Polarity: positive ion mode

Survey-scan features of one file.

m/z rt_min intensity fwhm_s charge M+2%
535.108 27.97 2.3e6 14 1 2
649.519 27.97 6.1e4 14 - -
267.554 27.97 5.1e4 12 - -
1069.209 28.00 4.0e5 10 1 19
714.370 28.00 7.2e4 35 - -
714.470 28.00 6.4e4 25 - -
714.170 28.00 5.3e4 16 - -
809.396 28.10 1.8e5 17 1 -
714.270 28.10 6.5e4 36 - -
714.571 28.10 5.4e4 31 - -
988.475 28.13 1.3e5 19 1 -
971.449 28.16 2.5e5 19 1 16
649.337 28.21 5.1e4 11 - -
380.032 28.50 6.6e4 22 1 -
378.035 28.53 2.1e5 44 - -
1409.619 28.53 8.9e4 9 1 -
693.785 28.61 4.8e4 10 - -
1307.589 28.66 2.6e5 10 1 27
235.181 28.66 1.1e5 21 1 -
1308.090 28.66 8.2e4 10 2 -
1324.616 28.66 7.1e4 12 1 -
781.436 28.70 7.9e4 10 - -
943.490 28.70 7.7e4 7 1 -
649.394 28.70 6.3e4 7 - -
380.032 28.70 6.2e4 14 1 -
897.484 28.77 7.7e4 8 1 -
1076.563 28.77 7.5e4 11 1 -
1059.536 28.77 7.3e4 8 - -
378.035 29.00 2.0e5 14 - -
380.032 29.30 6.0e4 37 - -
669.144 29.35 1.3e5 11 1 -
809.395 29.38 1.1e5 17 - -
988.474 29.38 6.3e4 17 1 17
971.447 29.42 5.1e4 19 1 -
378.035 29.61 2.1e5 49 - -
699.155 29.64 8.5e5 11 1 8
439.356 29.77 8.5e4 7 1 -
944.521 29.82 8.1e4 11 1 -
765.441 29.82 5.3e4 9 - -
1277.577 29.89 5.0e4 9 1 -
378.035 30.09 2.0e5 17 - -
376.038 30.21 2.8e5 96 - -
378.035 30.24 2.1e5 12 - -
683.160 30.30 6.3e4 10 - -
380.032 30.37 6.8e4 82 1 -
439.357 30.41 9.8e4 8 1 -
376.038 30.44 2.8e5 9 - -
378.035 30.44 2.2e5 41 - -
793.400 30.44 1.2e5 25 1 8
972.479 30.44 1.1e5 25 1 16
713.170 30.66 3.9e5 11 1 8
376.038 30.87 2.6e5 25 - -
645.291 30.87 7.0e4 10 - -
540.946 30.91 5.7e4 177 - -
808.291 30.98 8.1e4 37 - -
969.548 30.98 7.1e4 32 - -
683.160 31.01 1.5e5 12 1 -
376.038 31.05 2.8e5 12 - -
235.180 31.10 1.7e5 102 - -
807.957 31.10 1.3e5 32 - -
969.748 31.10 7.0e4 27 - -
380.032 31.10 6.6e4 46 - -
969.347 31.10 6.5e4 44 - -
807.790 31.14 8.3e4 35 3 -
969.146 31.18 5.1e4 30 - -
731.291 31.25 2.8e5 11 1 -
844.308 31.51 5.5e4 57 - -
378.035 31.78 2.1e5 34 - -
667.128 31.89 9.7e4 11 1 -
235.181 31.93 1.2e5 13 - -
380.032 32.04 6.4e4 42 - -
378.035 32.11 1.7e5 6 - -
378.035 32.24 2.0e5 14 1 -
697.139 32.27 5.8e5 12 1 8
215.164 32.44 1.7e5 10 - -
380.032 32.55 6.9e4 172 - -
993.355 32.78 6.6e4 59 - -
993.555 32.78 4.7e4 57 - -
316.284 32.85 1.6e5 6 - -
993.154 32.85 8.3e4 59 - -
992.954 32.88 8.3e4 66 - -
992.754 32.96 6.3e4 59 1 -
376.038 33.15 2.9e5 100 - -
810.916 33.15 1.5e5 899 - -
711.154 33.36 1.7e5 13 1 10
378.035 33.44 2.1e5 98 1 -
681.144 33.73 1.9e5 10 1 8
617.419 35.12 5.4e4 13 1 -
811.418 35.33 6.8e4 842 - -
378.035 35.44 2.0e5 69 1 -
617.419 35.81 6.3e4 13 1 -
1092.816 35.88 6.6e4 16 - -
1092.065 35.92 7.7e4 18 2 -
1092.315 35.96 1.1e5 16 - -
677.373 36.00 2.3e5 9 1 -
694.400 36.00 2.1e5 9 1 -
540.946 36.03 5.6e4 415 - -
249.206 36.18 4.8e4 6 - -
266.232 36.25 1.4e5 22 1 -
249.206 36.28 5.5e4 17 - -
404.206 36.32 6.9e4 13 1 -
387.180 36.35 6.5e4 13 1 -
378.035 36.39 2.0e5 48 - -
1232.353 36.47 5.2e4 13 3 -
253.081 36.50 1.6e5 8 - -
254.089 36.53 4.7e5 7 1 -
126.543 36.53 8.8e4 11 - -
126.542 36.53 6.6e4 13 - -
487.290 36.56 5.5e4 9 - -
504.316 36.56 4.8e4 11 - -
253.086 36.59 4.4e6 12 1 1
505.164 36.59 8.3e5 11 1 -
126.543 36.59 9.6e4 9 - -
380.032 36.59 7.2e4 92 1 -
126.542 36.59 6.4e4 9 - -
126.543 36.62 1.2e5 11 - -
254.089 36.68 3.9e5 11 1 -
376.038 36.68 3.1e5 208 1 79
694.400 36.68 1.4e5 11 - -
677.374 36.68 1.2e5 9 1 -
380.032 36.68 7.6e4 7 - -
253.086 36.71 1.3e6 9 - -
235.180 36.71 1.8e5 151 - -
810.415 36.80 1.7e5 899 - -
380.032 36.80 6.3e4 33 - -
253.086 36.83 2.2e5 9 - -
235.181 37.02 1.2e5 9 1 -
599.409 37.07 2.5e5 16 1 10
615.404 37.41 7.2e4 16 1 11
235.180 37.64 1.9e5 98 - -
518.324 37.64 1.8e5 9 1 -
380.032 37.64 6.3e4 25 - -
376.038 37.97 2.7e5 43 1 76
380.032 37.97 6.6e4 116 1 -
599.409 38.10 5.6e4 22 1 -
518.324 38.29 1.2e5 12 1 -
740.522 38.47 5.6e4 372 - -
736.490 38.53 8.4e4 195 - -
469.353 38.53 4.5e4 104 - -
376.038 38.57 2.6e5 34 1 3
540.946 38.84 6.2e4 260 - -
235.180 38.91 1.4e5 10 - -
478.292 39.12 7.1e4 10 1 -
1102.818 39.37 5.0e4 15 2 -
376.038 39.44 2.8e5 49 - -
378.035 39.44 2.0e5 29 - -
599.409 39.64 5.7e5 13 1 10
380.032 39.73 5.9e4 41 - -
376.038 39.77 2.5e5 19 1 86
378.035 39.93 2.0e5 12 - -
376.038 40.04 2.8e5 34 - -
432.238 40.24 2.4e5 13 1 -
415.211 40.24 2.0e5 7 1 -
520.339 40.24 1.8e5 13 1 -
790.242 40.24 6.9e4 15 1 81
846.442 40.24 5.9e4 9 1 -
1023.484 40.24 4.7e4 11 1 22
380.032 40.39 5.6e4 6 - -
599.409 40.43 8.1e4 16 1 10
532.348 40.50 7.4e4 10 1 -
376.038 40.53 2.8e5 13 1 73
235.180 40.64 1.7e5 57 1 -
376.038 40.71 2.5e5 9 - -
932.631 40.71 6.8e4 271 - -
376.038 40.96 2.4e5 14 - -
520.339 40.99 1.7e5 12 1 -
378.035 41.09 2.2e5 78 - -
532.348 41.09 2.2e5 10 1 -
515.321 41.09 1.9e5 10 1 -
540.612 41.12 8.1e4 825 - -
583.414 41.34 2.4e6 12 1 7
291.708 41.34 7.7e4 12 2 -
584.427 41.34 6.9e4 12 - -
454.292 41.78 5.7e4 13 1 -
235.180 42.22 1.6e5 15 - -
714.507 42.36 1.6e5 217 1 10
236.184 42.45 4.7e4 34 - -
235.180 42.68 1.9e5 29 - -
235.180 42.76 2.1e5 16 - -
939.597 43.05 4.8e4 89 - -
488.271 43.11 5.4e4 118 2 -
235.180 43.14 1.9e5 23 1 -
937.590 43.34 2.5e5 97 - -
615.490 43.34 4.6e4 90 - -
778.538 43.37 3.2e6 75 1 11
954.617 43.37 5.1e5 108 1 -
376.038 43.37 3.9e5 281 1 87
775.537 43.37 2.7e5 104 1 13
235.180 43.37 2.0e5 14 - -
389.270 43.37 8.5e4 73 2 -
954.595 43.37 7.2e4 28 - -
938.594 43.49 1.5e5 102 - -
732.554 43.52 9.3e4 105 1 -
496.340 43.52 8.2e4 14 1 -
389.260 43.52 5.2e4 55 2 -
778.505 43.54 2.9e5 83 1 -
778.555 43.54 1.9e5 90 - -
613.483 43.57 6.0e5 103 - -
778.570 43.57 6.8e4 82 - -
954.566 43.57 4.6e4 120 1 62
